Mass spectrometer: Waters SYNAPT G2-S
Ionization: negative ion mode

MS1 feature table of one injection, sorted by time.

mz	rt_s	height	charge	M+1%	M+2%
666.013	827	3.0e2	-	-	-
165.028	827	2.9e2	-	-	-
333.200	827	2.8e2	-	-	-
717.480	827	2.8e2	-	-	-
575.400	827	2.7e2	-	-	-
290.137	827	2.5e2	-	-	-
251.096	827	2.4e2	-	-	-
381.181	830	4.0e2	-	-	-
614.357	830	3.6e2	-	-	-
600.486	830	3.5e2	-	-	-
712.558	830	3.2e2	-	-	-
655.376	830	3.1e2	-	-	-
481.276	830	2.8e2	-	-	-
731.496	830	2.6e2	-	-	-
518.366	830	2.5e2	-	-	-
489.301	833	4.3e2	-	-	-
685.376	833	4.2e2	-	-	-
411.332	833	4.2e2	-	-	-
397.355	833	4.0e2	-	-	-
794.551	833	4.0e2	-	-	-
735.486	833	3.9e2	-	-	-
660.355	833	3.8e2	-	-	-
365.225	833	3.8e2	-	-	-
355.312	833	3.4e2	-	-	-
738.501	833	3.3e2	-	-	-
223.138	833	3.3e2	-	-	-
409.390	833	3.3e2	-	-	-
603.426	833	3.0e2	-	-	-
790.548	833	2.8e2	-	-	-
467.261	833	2.7e2	-	-	-
617.315	833	2.6e2	-	-	-
84.950	833	2.6e2	-	-	-
257.213	836	3.8e2	-	-	-
251.167	836	3.5e2	-	-	-
768.534	836	3.4e2	-	-	-
795.519	836	3.4e2	-	-	-
749.540	836	3.3e2	-	-	-
367.204	836	3.3e2	-	-	-
563.471	836	2.9e2	-	-	-
599.341	836	2.7e2	-	-	-
749.475	839	4.4e2	-	-	-
298.152	839	3.4e2	-	-	-
625.427	839	2.6e2	-	-	-
467.425	839	2.6e2	-	-	-
423.405	844	3.8e2	-	-	-
790.555	844	3.7e2	-	-	-
796.540	844	3.6e2	-	-	-
654.459	844	3.4e2	-	-	-
239.071	844	3.1e2	-	-	-
174.009	844	3.0e2	-	-	-
209.160	844	2.3e2	-	-	-
795.539	847	4.3e2	-	-	-
685.384	847	3.8e2	-	-	-
565.488	847	3.4e2	-	-	-
239.068	847	3.4e2	-	-	-
741.445	847	3.3e2	-	-	-
630.519	847	3.1e2	-	-	-
752.556	850	4.4e2	-	-	-
763.552	850	4.3e2	1	63	-
612.275	850	4.0e2	-	-	-
817.579	850	3.6e2	-	-	-
694.485	850	3.3e2	-	-	-
821.565	853	4.4e2	-	-	-
495.418	853	4.0e2	-	-	-
552.469	853	3.6e2	-	-	-
795.551	853	3.6e2	-	-	-
561.456	853	3.6e2	-	-	-
809.561	853	3.5e2	-	-	-
165.038	853	3.2e2	-	-	-
411.305	853	3.1e2	-	-	-
429.134	853	3.1e2	-	-	-
493.437	853	3.0e2	-	-	-
674.538	853	2.8e2	-	-	-
573.461	853	2.6e2	-	-	-
704.547	856	4.5e2	-	-	-
751.449	856	4.3e2	-	-	-
193.095	856	3.8e2	-	-	-
735.490	856	3.7e2	-	-	-
258.053	856	3.5e2	-	-	-
269.140	856	3.3e2	-	-	-
672.527	856	3.2e2	-	-	-
519.343	856	2.9e2	-	-	-
791.555	856	2.8e2	-	-	-
559.404	859	3.9e2	-	-	-
873.541	859	3.8e2	-	-	-
690.535	859	3.8e2	-	-	-
333.202	859	3.6e2	-	-	-
387.103	859	3.1e2	-	-	-
298.129	859	2.5e2	-	-	-
383.131	859	2.3e2	-	-	-
313.198	862	3.7e2	-	-	-
879.610	862	3.2e2	-	-	-
146.994	862	2.8e2	-	-	-
209.087	862	2.6e2	-	-	-
718.549	862	2.4e2	-	-	-
611.526	865	3.8e2	-	-	-
249.034	865	3.8e2	-	-	-
537.460	865	3.5e2	-	-	-
753.555	865	2.5e2	-	-	-
761.526	865	2.5e2	-	-	-
697.503	868	3.8e2	-	-	-
113.937	868	3.3e2	-	-	-
157.910	868	2.8e2	-	-	-
267.124	868	2.6e2	-	-	-
817.448	868	2.5e2	-	-	-
683.380	873	4.4e2	-	-	-
686.542	873	4.0e2	-	-	-
733.532	873	3.9e2	-	-	-
296.888	873	3.8e2	-	-	-
719.518	873	3.6e2	-	-	-
243.200	873	3.0e2	-	-	-
367.206	873	2.9e2	-	-	-
461.140	873	2.4e2	-	-	-
809.569	873	2.3e2	-	-	-
215.170	876	2.5e2	-	-	-
717.520	879	3.8e2	-	-	-
401.112	879	3.2e2	-	-	-
229.148	879	2.9e2	-	-	-
179.044	879	2.5e2	-	-	-
267.157	882	4.1e2	-	-	-
299.184	882	3.2e2	-	-	-
652.546	882	3.2e2	-	-	-
868.531	882	3.2e2	-	-	-
397.148	882	2.2e2	-	-	-
201.119	885	4.3e2	-	-	-
208.992	885	4.0e2	-	-	-
665.581	885	3.9e2	-	-	-
836.596	885	3.5e2	-	-	-
706.502	885	2.9e2	-	-	-
485.255	885	2.4e2	-	-	-
348.947	885	2.2e2	-	-	-
810.581	888	4.4e2	-	-	-
114.999	888	3.7e2	-	-	-
409.391	888	3.4e2	-	-	-
755.408	888	3.2e2	-	-	-
174.010	888	3.0e2	-	-	-
441.185	888	2.9e2	-	-	-
171.111	888	2.8e2	-	-	-
365.142	888	2.5e2	-	-	-
369.164	888	2.5e2	-	-	-
753.492	891	4.0e2	-	-	-
913.534	891	3.5e2	-	-	-
766.543	891	2.8e2	-	-	-
394.162	891	2.6e2	-	-	-
339.247	891	2.5e2	-	-	-
797.535	894	3.5e2	-	-	-
571.313	894	2.6e2	-	-	-
329.228	894	2.3e2	-	-	-
227.169	897	3.1e2	-	-	-
297.168	897	3.1e2	-	-	-
257.214	897	3.0e2	-	-	-
1015.660	897	2.9e2	-	-	-
165.030	902	2.6e2	-	-	-
341.135	902	2.6e2	-	-	-
700.557	905	3.9e2	-	-	-
284.267	905	3.3e2	-	-	-
238.076	905	2.7e2	-	-	-
831.499	905	2.3e2	-	-	-
183.018	908	3.6e2	-	-	-
791.555	911	3.3e2	-	-	-
206.999	911	3.0e2	-	-	-
823.483	911	2.9e2	-	-	-
784.638	914	3.3e2	-	-	-
381.237	914	3.1e2	-	-	-
93.057	917	3.4e2	-	-	-
1064.567	917	3.2e2	-	-	-
145.941	917	2.8e2	-	-	-
151.050	917	2.8e2	-	-	-
461.140	920	3.1e2	-	-	-
717.584	920	3.0e2	-	-	-
332.916	920	2.4e2	-	-	-
203.946	920	2.4e2	-	-	-
912.533	923	3.9e2	-	-	-
263.132	923	3.3e2	-	-	-
209.160	923	2.9e2	-	-	-
800.634	926	3.1e2	-	-	-
146.994	931	3.4e2	-	-	-
714.582	931	3.4e2	-	-	-
789.556	931	2.9e2	-	-	-
91.034	931	2.6e2	-	-	-
519.346	931	2.5e2	-	-	-
152.045	931	2.4e2	-	-	-
293.210	931	2.4e2	-	-	-
818.665	934	4.0e2	-	-	-
174.010	934	3.2e2	-	-	-
801.635	934	2.7e2	-	-	-
867.526	937	3.6e2	-	-	-
166.934	937	3.0e2	-	-	-
249.035	937	2.8e2	-	-	-
117.939	937	2.8e2	-	-	-
824.673	937	2.3e2	-	-	-
852.629	940	4.4e2	-	-	-
243.200	940	3.8e2	-	-	-
806.664	940	3.1e2	-	-	-
441.187	940	3.0e2	-	-	-
475.153	940	2.7e2	-	-	-
295.180	946	3.9e2	-	-	-
850.683	946	3.6e2	-	-	-
348.947	946	3.5e2	-	-	-
367.205	946	3.1e2	-	-	-
